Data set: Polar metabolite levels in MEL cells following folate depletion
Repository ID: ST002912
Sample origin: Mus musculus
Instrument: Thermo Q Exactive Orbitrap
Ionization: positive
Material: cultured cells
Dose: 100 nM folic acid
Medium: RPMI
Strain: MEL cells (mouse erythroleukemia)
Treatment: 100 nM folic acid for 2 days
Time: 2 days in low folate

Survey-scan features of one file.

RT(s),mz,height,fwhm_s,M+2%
768,161.128,3.2e6,12,-
782,523.997,7.7e6,14,3
782,306.075,2.1e6,13,-
792,74.096,5.2e6,6,-
795,455.080,6.0e6,12,3
805,74.096,5.7e6,22,-
805,714.725,1.0e6,42,-
805,714.642,9.7e5,46,-
808,74.096,4.6e6,6,-
819,74.096,5.2e6,7,-
822,147.113,3.4e6,19,-
822,246.181,2.7e6,22,-
826,155.127,4.2e6,19,-
828,137.103,1.1e6,18,-
831,74.096,5.2e6,9,-
831,148.060,9.5e5,6,-
835,139.123,2.2e6,295,-
837,175.119,5.0e6,6,-
850,74.096,5.6e6,13,-
854,144.982,1.2e6,16,-
854,127.098,1.1e6,9,-
856,175.111,1.1e6,7,-
859,175.119,1.6e8,26,-
859,349.230,2.4e6,13,-
859,176.116,2.2e6,26,-
859,197.101,1.3e6,25,-
862,130.097,2.8e6,13,-
862,127.098,2.4e6,15,-
863,185.127,1.0e7,25,-
863,74.096,6.6e6,10,-
865,175.112,1.1e6,13,-
866,130.097,2.6e6,9,-
879,74.096,5.3e6,6,-
882,74.096,6.1e6,7,-
884,144.982,1.2e6,189,-
914,74.096,5.9e6,11,-
923,74.096,5.4e6,9,-
932,74.096,5.9e6,14,-
939,74.096,5.3e6,21,-
960,74.096,5.2e6,15,-
971,74.096,6.0e6,8,-
978,74.096,4.9e6,6,-
986,74.096,4.9e6,8,-
998,74.096,5.0e6,15,-
1004,74.096,5.2e6,8,-
1013,74.096,5.0e6,11,-
1018,74.096,5.1e6,6,-
1022,74.096,5.0e6,5,-
1027,74.096,5.2e6,8,-
1036,158.165,9.9e5,121,-
1043,74.096,4.5e6,6,-
1054,74.096,4.6e6,9,-
1061,74.096,4.7e6,8,-
1070,74.096,4.5e6,8,-
1072,74.096,4.5e6,9,-
1085,74.096,4.1e6,9,-
1092,74.096,4.4e6,12,-
1108,74.096,4.0e6,9,-
1113,74.096,4.1e6,17,-
1113,128.953,9.2e5,26,-
1119,74.096,3.6e6,6,-
1132,74.096,4.2e6,13,-
1136,128.948,1.1e6,9,-
1143,296.917,1.2e7,30,-
1143,526.883,5.8e6,27,-
1143,727.819,1.5e6,24,-
1143,760.792,1.4e6,24,-
1143,769.810,1.2e6,21,-
1143,590.855,9.2e5,24,-
1145,208.938,5.6e6,31,-
1145,632.846,4.0e6,26,-
1145,716.828,3.0e6,23,-
1145,738.810,2.7e6,21,-
1145,212.935,2.0e6,30,-
1145,643.837,1.7e6,21,-
1145,698.764,1.3e6,20,-
1145,884.792,1.3e6,21,-
1145,694.846,1.1e6,23,-
1145,559.855,1.1e6,23,-
1145,853.792,9.9e5,21,-
1145,718.801,9.5e5,17,-
1146,128.953,2.3e8,34,-
1146,234.917,8.9e7,31,1
1146,168.946,4.6e7,34,-
1146,552.810,9.1e6,26,4
1146,592.828,4.8e6,26,4
1146,654.828,4.7e6,24,-
1146,614.809,4.5e6,24,-
1146,74.096,3.7e6,6,-
1146,658.773,3.7e6,24,-
1146,698.791,3.4e6,24,-
1146,592.802,3.0e6,26,-
1146,720.773,2.4e6,21,-
1146,358.918,2.3e6,30,-
1146,822.792,2.3e6,21,-
1146,782.774,2.0e6,23,-
1146,906.775,1.9e6,21,-
1146,685.828,1.8e6,21,-
1146,804.757,1.7e6,18,-
1146,800.810,1.6e6,24,-
